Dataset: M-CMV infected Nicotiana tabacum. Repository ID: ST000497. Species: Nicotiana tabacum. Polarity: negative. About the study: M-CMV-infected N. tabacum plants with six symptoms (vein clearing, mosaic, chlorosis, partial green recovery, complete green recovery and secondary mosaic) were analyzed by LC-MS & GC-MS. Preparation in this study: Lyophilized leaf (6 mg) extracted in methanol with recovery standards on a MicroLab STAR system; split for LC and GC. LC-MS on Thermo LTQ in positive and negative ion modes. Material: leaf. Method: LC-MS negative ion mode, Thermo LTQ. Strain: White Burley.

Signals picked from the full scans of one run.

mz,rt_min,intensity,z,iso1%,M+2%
278.5,1.17,1.1e3,-,-,-
86.2,1.17,8.0e2,-,-,-
467.5,1.17,8.0e2,1,35,25
437.1,1.17,7.7e2,-,-,-
258.0,1.17,7.7e2,-,-,-
287.0,1.17,6.5e2,-,-,-
314.5,1.17,6.4e2,-,-,-
514.0,1.17,5.6e2,1,29,-
445.2,1.17,5.5e2,-,-,-
358.1,1.18,7.2e2,-,-,-
237.9,1.18,6.7e2,-,-,-
315.1,1.18,6.6e2,-,-,-
170.1,1.19,2.5e3,-,-,-
226.0,1.21,3.6e3,-,-,-
228.0,1.21,8.6e2,-,-,-
187.1,1.22,3.4e3,-,-,-
90.2,1.23,3.4e3,-,-,-
222.1,1.23,9.7e2,-,-,-
190.3,1.24,1.2e3,-,-,-
380.1,1.25,6.1e2,-,-,-
282.1,1.26,9.8e2,-,-,-
236.2,1.26,8.7e2,-,-,-
274.1,1.26,5.9e2,-,-,-
503.0,1.27,1.4e3,1,26,-
459.0,1.27,1.2e3,1,25,-
665.2,1.27,5.7e2,1,35,-
373.2,1.28,1.7e3,1,25,-
317.2,1.28,6.7e2,-,-,-
319.4,1.28,6.2e2,-,-,-
216.1,1.28,5.9e2,-,-,-
360.1,1.28,6.2e2,-,-,-
217.1,1.29,1.3e3,-,-,-
467.3,1.29,9.7e2,-,-,-
610.1,1.29,6.4e2,-,-,-
403.0,1.29,5.2e2,-,-,-
337.2,1.30,5.2e2,-,-,-
300.1,1.31,2.1e3,1,32,-
323.2,1.31,6.1e2,-,-,-
170.0,1.32,3.3e3,-,-,-
462.2,1.32,5.4e2,-,-,-
329.0,1.33,4.6e3,-,-,-
361.2,1.33,3.6e3,1,15,15
285.2,1.33,1.3e3,-,-,-
353.2,1.33,8.6e2,1,25,-
611.2,1.33,8.0e2,-,-,-
314.2,1.33,5.1e2,-,-,-
311.1,1.34,1.7e3,1,20,-
385.1,1.35,7.2e2,1,18,-
234.1,1.36,2.7e3,-,-,-
419.1,1.36,1.2e3,1,19,-
261.1,1.36,1.1e3,1,25,-
315.2,1.36,1.1e3,-,-,-
286.9,1.36,7.4e2,-,-,-
343.0,1.37,2.1e3,-,-,-
509.1,1.37,1.9e3,1,22,15
327.0,1.37,1.6e3,1,36,-
304.8,1.37,1.3e3,-,-,-
224.2,1.37,1.2e3,-,-,-
489.1,1.37,1.0e3,-,-,-
286.2,1.37,7.6e2,-,-,-
399.2,1.38,3.0e3,1,19,19
400.3,1.38,1.3e3,1,42,-
533.2,1.38,1.1e3,1,38,13
522.2,1.38,8.1e2,-,-,-
325.1,1.38,5.5e2,-,-,-
217.0,1.38,2.0e3,-,-,-
309.1,1.38,1.6e3,1,24,-
481.3,1.38,1.1e3,-,-,-
194.2,1.38,7.9e2,-,-,-
365.3,1.38,7.8e2,-,-,-
366.3,1.38,7.2e2,-,-,-
321.2,1.38,6.2e2,-,-,-
381.2,1.38,5.2e2,-,-,-
344.0,1.39,4.9e3,1,31,-
205.0,1.39,3.2e3,-,-,-
267.1,1.39,1.8e3,-,-,-
220.1,1.39,1.7e3,-,-,-
251.0,1.39,1.4e3,-,-,-
206.1,1.39,9.7e2,-,-,-
320.2,1.39,7.9e2,-,-,-
319.3,1.39,7.3e2,-,-,-
265.0,1.39,6.1e2,-,-,-
367.3,1.39,5.3e2,-,-,-
249.1,1.40,2.4e3,-,-,-
242.0,1.40,1.4e3,-,-,-
216.1,1.40,7.2e2,-,-,-
363.2,1.41,5.4e2,-,-,-
355.0,1.42,3.3e3,1,22,-
323.1,1.42,1.7e3,-,-,-
359.1,1.42,9.4e2,-,-,-
281.2,1.43,4.2e3,1,23,-
437.1,1.43,3.4e3,1,17,-
234.9,1.43,2.8e3,-,-,-
236.4,1.43,1.5e3,-,-,-
240.1,1.43,1.3e3,-,-,-
302.0,1.43,1.1e3,-,-,-
474.3,1.43,5.1e2,-,-,-
421.2,1.44,3.2e3,1,19,-
382.2,1.44,2.8e3,-,-,-
86.3,1.44,1.7e3,-,-,-
